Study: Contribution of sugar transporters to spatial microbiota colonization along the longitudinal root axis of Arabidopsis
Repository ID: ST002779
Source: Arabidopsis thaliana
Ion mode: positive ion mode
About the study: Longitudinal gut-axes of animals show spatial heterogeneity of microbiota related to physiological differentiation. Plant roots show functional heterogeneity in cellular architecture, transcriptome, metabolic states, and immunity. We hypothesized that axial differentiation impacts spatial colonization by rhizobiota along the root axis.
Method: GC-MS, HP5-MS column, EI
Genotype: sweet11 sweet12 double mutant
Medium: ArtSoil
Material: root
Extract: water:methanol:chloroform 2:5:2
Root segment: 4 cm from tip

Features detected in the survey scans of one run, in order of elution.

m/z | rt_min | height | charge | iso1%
164.1 | 23.92 | 2.4e3 | - | -
80.0 | 23.92 | 1.8e3 | - | -
72.1 | 23.92 | 1.6e3 | - | -
270.0 | 23.92 | 1.3e3 | - | -
399.1 | 23.92 | 1.3e3 | - | -
230.1 | 23.92 | 1.3e3 | - | -
83.1 | 23.92 | 8.1e3 | - | -
111.1 | 23.92 | 7.6e3 | - | -
175.1 | 23.92 | 6.1e3 | - | -
189.1 | 23.92 | 6.1e3 | - | -
157.1 | 23.92 | 5.6e3 | - | -
132.1 | 23.92 | 5.2e3 | - | -
329.2 | 23.92 | 5.0e3 | 1 | 29
158.1 | 23.92 | 4.7e3 | - | -
125.1 | 23.92 | 4.6e3 | - | -
201.1 | 23.92 | 4.5e3 | - | -
162.1 | 23.92 | 4.4e3 | - | -
171.1 | 23.92 | 4.3e3 | - | -
354.3 | 23.92 | 4.2e3 | - | -
185.1 | 23.92 | 4.1e3 | - | -
214.1 | 23.92 | 4.0e3 | - | -
151.1 | 23.92 | 3.9e3 | - | -
197.1 | 23.92 | 3.7e3 | - | -
247.2 | 23.92 | 3.5e3 | - | -
94.1 | 23.92 | 3.3e3 | - | -
179.0 | 23.92 | 3.2e3 | - | -
92.1 | 23.92 | 2.9e3 | - | -
156.0 | 23.92 | 2.9e3 | - | -
227.1 | 23.92 | 2.8e3 | - | -
288.2 | 23.92 | 2.7e3 | - | -
235.1 | 23.92 | 2.6e3 | - | -
150.0 | 23.92 | 2.6e3 | - | -
241.1 | 23.92 | 2.5e3 | - | -
228.1 | 23.92 | 2.5e3 | - | -
113.0 | 23.92 | 2.4e3 | - | -
82.0 | 23.92 | 2.4e3 | - | -
116.0 | 23.92 | 2.3e3 | - | -
395.3 | 23.92 | 2.3e3 | - | -
172.1 | 23.92 | 2.3e3 | - | -
128.0 | 23.92 | 2.2e3 | - | -
234.1 | 23.92 | 2.2e3 | - | -
183.1 | 23.92 | 2.2e3 | - | -
178.0 | 23.92 | 2.1e3 | - | -
216.2 | 23.92 | 2.1e3 | - | -
367.3 | 23.92 | 2.0e3 | - | -
353.2 | 23.92 | 1.9e3 | - | -
301.2 | 23.92 | 1.8e3 | - | -
304.2 | 23.92 | 1.7e3 | - | -
345.1 | 23.92 | 1.6e3 | - | -
190.1 | 23.92 | 1.5e3 | - | -
167.1 | 23.92 | 1.5e3 | - | -
112.1 | 23.92 | 1.5e3 | - | -
152.0 | 23.92 | 1.4e3 | - | -
248.2 | 23.92 | 1.3e3 | - | -
289.2 | 23.92 | 1.3e3 | - | -
260.1 | 23.92 | 1.3e3 | - | -
65.0 | 23.92 | 1.1e3 | - | -
291.1 | 23.92 | 1.1e3 | - | -
220.0 | 23.92 | 1.0e3 | - | -
471.4 | 23.92 | 8.3e3 | 1 | 46
117.0 | 23.92 | 8.0e3 | - | -
146.1 | 23.92 | 7.6e3 | - | -
203.1 | 23.92 | 7.4e3 | - | -
123.1 | 23.92 | 7.2e3 | - | -
67.0 | 23.92 | 7.1e3 | - | -
215.1 | 23.92 | 6.6e3 | - | -
155.1 | 23.92 | 6.5e3 | - | -
137.1 | 23.92 | 5.6e3 | - | -
303.3 | 23.92 | 4.6e3 | - | -
108.1 | 23.92 | 4.4e3 | - | -
259.2 | 23.92 | 4.1e3 | - | -
187.1 | 23.92 | 4.0e3 | - | -
122.1 | 23.92 | 3.7e3 | - | -
174.1 | 23.92 | 3.7e3 | - | -
99.1 | 23.92 | 3.6e3 | - | -
245.2 | 23.92 | 3.6e3 | - | -
273.2 | 23.92 | 3.5e3 | - | -
136.1 | 23.92 | 3.4e3 | - | -
118.0 | 23.92 | 3.3e3 | - | -
287.2 | 23.92 | 3.2e3 | - | -
274.2 | 23.92 | 3.2e3 | - | -
195.0 | 23.92 | 3.1e3 | - | -
368.3 | 23.92 | 2.7e3 | - | -
110.0 | 23.92 | 2.6e3 | - | -
141.1 | 23.92 | 2.4e3 | - | -
200.1 | 23.92 | 2.2e3 | - | -
181.0 | 23.92 | 2.1e3 | - | -
211.1 | 23.92 | 1.9e3 | - | -
142.1 | 23.92 | 1.8e3 | - | -
186.0 | 23.92 | 1.6e3 | - | -
153.0 | 23.92 | 1.5e3 | - | -
138.0 | 23.92 | 1.4e3 | - | -
68.0 | 23.92 | 1.4e3 | - | -
232.0 | 23.92 | 1.4e3 | - | -
243.1 | 23.92 | 1.3e3 | - | -
250.0 | 23.92 | 1.3e3 | - | -
198.0 | 23.92 | 1.3e3 | - | -
485.4 | 23.92 | 1.2e3 | - | -
242.1 | 23.92 | 1.0e3 | - | -
177.1 | 23.93 | 7.6e3 | - | -
134.0 | 23.93 | 5.3e3 | - | -
106.0 | 23.93 | 4.2e3 | - | -
261.2 | 23.93 | 4.1e3 | 1 | 25
144.1 | 23.93 | 3.7e3 | - | -
169.0 | 23.93 | 3.5e3 | - | -
231.2 | 23.93 | 2.7e3 | - | -
196.1 | 23.93 | 2.2e3 | - | -
194.0 | 23.93 | 1.7e3 | - | -
124.1 | 23.93 | 1.5e3 | - | -
168.0 | 23.93 | 1.3e3 | - | -
188.1 | 23.93 | 1.2e3 | - | -
202.1 | 23.93 | 1.2e3 | - | -
180.0 | 23.93 | 1.2e3 | - | -
246.2 | 23.93 | 1.1e3 | - | -
101.0 | 23.93 | 2.2e3 | - | -
89.0 | 23.93 | 2.1e3 | - | -
176.0 | 23.93 | 1.8e3 | - | -
84.0 | 23.93 | 1.6e3 | - | -
182.1 | 23.93 | 1.5e3 | - | -
484.4 | 23.93 | 1.5e3 | - | -
166.0 | 23.93 | 1.3e3 | - | -
246.0 | 23.93 | 1.0e3 | - | -
154.0 | 23.94 | 1.4e3 | - | -
504.1 | 24.08 | 1.6e3 | - | -
206.0 | 24.13 | 1.4e3 | - | -
406.0 | 24.17 | 1.1e3 | - | -
206.0 | 24.19 | 1.5e3 | - | -
156.9 | 24.19 | 1.1e3 | - | -
155.1 | 24.23 | 1.1e3 | - | -
197.1 | 24.25 | 1.4e3 | - | -
156.9 | 24.28 | 1.3e3 | - | -
398.9 | 24.32 | 1.1e3 | - | -
224.0 | 24.35 | 1.0e3 | - | -
206.0 | 24.36 | 1.9e3 | - | -
371.1 | 24.37 | 1.3e3 | - | -
504.1 | 24.38 | 2.9e3 | - | -
506.1 | 24.39 | 1.0e3 | - | -
280.0 | 24.39 | 1.3e3 | - | -
206.0 | 24.42 | 1.7e3 | - | -
156.2 | 24.42 | 1.8e3 | - | -
206.0 | 24.56 | 1.3e3 | - | -
157.9 | 24.58 | 1.1e3 | - | -
169.0 | 24.64 | 1.2e3 | - | -
141.0 | 24.65 | 1.0e3 | - | -
143.0 | 24.65 | 1.0e3 | - | -
433.0 | 24.66 | 1.2e3 | - | -
415.0 | 24.67 | 3.6e3 | - | -
206.0 | 24.67 | 2.0e3 | - | -
342.0 | 24.67 | 4.0e3 | - | -
431.1 | 24.67 | 6.8e3 | 1 | 31
504.1 | 24.67 | 4.6e3 | - | -
505.1 | 24.67 | 3.2e3 | 1 | 42
339.0 | 24.67 | 1.7e3 | - | -
145.0 | 24.67 | 1.6e3 | - | -
398.9 | 24.67 | 1.4e3 | - | -
353.0 | 24.67 | 1.2e3 | - | -
158.0 | 24.67 | 1.1e3 | - | -
369.1 | 24.68 | 6.8e3 | - | -
223.0 | 24.68 | 5.2e3 | 1 | 20
401.0 | 24.68 | 3.4e3 | 1 | 36
297.0 | 24.68 | 3.0e3 | 1 | 27
370.1 | 24.68 | 3.0e3 | - | -
279.0 | 24.68 | 2.5e3 | - | -
371.1 | 24.68 | 1.6e3 | 1 | 38
417.0 | 24.68 | 1.5e3 | - | -
125.0 | 24.68 | 1.4e3 | - | -
503.1 | 24.68 | 7.7e3 | - | -
296.1 | 24.68 | 4.2e3 | - | -
361.1 | 24.68 | 1.9e3 | - | -
280.0 | 24.68 | 1.2e3 | - | -
222.1 | 24.68 | 8.3e3 | - | -
416.0 | 24.68 | 1.8e3 | - | -
474.9 | 24.68 | 1.2e3 | - | -
489.1 | 24.69 | 1.0e3 | 1 | 48
87.0 | 24.69 | 1.6e3 | - | -
156.9 | 24.78 | 1.2e3 | - | -
139.0 | 24.85 | 1.2e3 | - | -
156.0 | 24.85 | 2.1e3 | - | -
97.0 | 24.87 | 2.9e3 | - | -
205.1 | 24.87 | 1.2e3 | - | -
158.9 | 24.88 | 1.2e3 | - | -
173.0 | 24.88 | 1.0e3 | - | -
257.0 | 24.90 | 1.0e3 | - | -
157.0 | 24.91 | 1.3e3 | - | -
97.0 | 24.95 | 3.4e3 | - | -
238.0 | 24.95 | 2.0e3 | - | -
203.0 | 24.95 | 1.1e3 | - | -
84.0 | 24.95 | 1.1e3 | - | -
219.0 | 24.95 | 3.2e3 | - | -
237.0 | 24.95 | 1.6e3 | - | -
179.0 | 24.95 | 3.3e3 | - | -
488.3 | 24.95 | 1.8e3 | 1 | 44
236.0 | 24.96 | 3.0e3 | - | -
239.0 | 24.96 | 1.2e3 | - | -
158.0 | 24.96 | 1.1e3 | - | -
125.0 | 24.99 | 1.4e3 | - | -
120.0 | 25.02 | 1.0e3 | - | -
127.9 | 25.15 | 1.2e3 | - | -
68.0 | 25.45 | 1.1e3 | - | -
157.9 | 25.46 | 1.1e3 | - | -
129.0 | 25.46 | 6.8e3 | - | -
386.2 | 25.46 | 1.0e3 | - | -
257.0 | 25.46 | 1.0e3 | - | -
385.3 | 25.47 | 2.6e3 | - | -
262.1 | 25.47 | 1.2e3 | - | -
145.0 | 25.48 | 2.4e3 | - | -
206.0 | 25.48 | 1.1e3 | - | -
111.1 | 25.49 | 1.4e3 | - | -
130.0 | 25.50 | 1.9e3 | - | -
313.1 | 25.50 | 2.1e3 | 1 | 32
206.0 | 25.60 | 1.1e3 | - | -
146.0 | 25.67 | 1.1e3 | - | -
183.1 | 25.70 | 1.3e3 | - | -
158.0 | 25.75 | 1.2e3 | - | -
108.0 | 25.77 | 1.2e3 | - | -
97.0 | 25.79 | 2.9e3 | - | -
219.0 | 25.83 | 1.9e3 | - | -
430.1 | 25.83 | 5.2e3 | - | -
280.0 | 25.83 | 1.0e3 | - | -
295.1 | 25.84 | 7.1e3 | 1 | 31
369.1 | 25.84 | 3.6e3 | 1 | 37
415.0 | 25.84 | 2.2e3 | 1 | 43
398.9 | 25.84 | 1.1e3 | - | -
503.1 | 25.84 | 4.3e3 | 1 | 53
342.0 | 25.84 | 3.0e3 | - | -
505.1 | 25.84 | 1.7e3 | - | -
279.0 | 25.84 | 1.5e3 | - | -
339.0 | 25.84 | 1.3e3 | - | -
371.0 | 25.84 | 1.2e3 | - | -
431.1 | 25.85 | 3.7e3 | 1 | 36
206.0 | 25.85 | 1.4e3 | - | -
223.0 | 25.85 | 3.6e3 | - | -
400.9 | 25.85 | 1.9e3 | - | -
113.0 | 25.87 | 1.3e3 | - | -
156.0 | 25.92 | 1.8e3 | - | -
316.2 | 25.93 | 6.7e3 | - | -
206.0 | 25.93 | 1.5e3 | - | -
125.0 | 25.93 | 1.2e3 | - | -
175.1 | 25.94 | 3.6e3 | - | -
190.0 | 25.95 | 1.1e3 | - | -
156.9 | 25.96 | 1.2e3 | - | -
151.0 | 25.98 | 1.1e3 | - | -
157.9 | 25.98 | 1.2e3 | - | -
89.0 | 26.24 | 1.1e3 | - | -
67.0 | 26.24 | 1.7e3 | - | -
156.9 | 26.30 | 1.1e3 | - | -
158.0 | 26.31 | 1.1e3 | - | -
222.9 | 26.34 | 1.0e3 | - | -
112.9 | 26.42 | 1.1e3 | - | -
219.0 | 26.56 | 1.2e3 | - | -
158.0 | 26.60 | 1.0e3 | - | -
206.0 | 26.61 | 1.1e3 | - | -
82.0 | 26.62 | 1.3e3 | - | -
383.2 | 26.68 | 1.0e3 | - | -
183.1 | 26.68 | 1.9e3 | - | -
115.9 | 26.69 | 1.0e3 | - | -
157.9 | 26.70 | 1.1e3 | - | -
95.1 | 26.72 | 1.8e3 | - | -
156.9 | 26.85 | 1.1e3 | - | -
145.0 | 26.90 | 1.1e3 | - | -
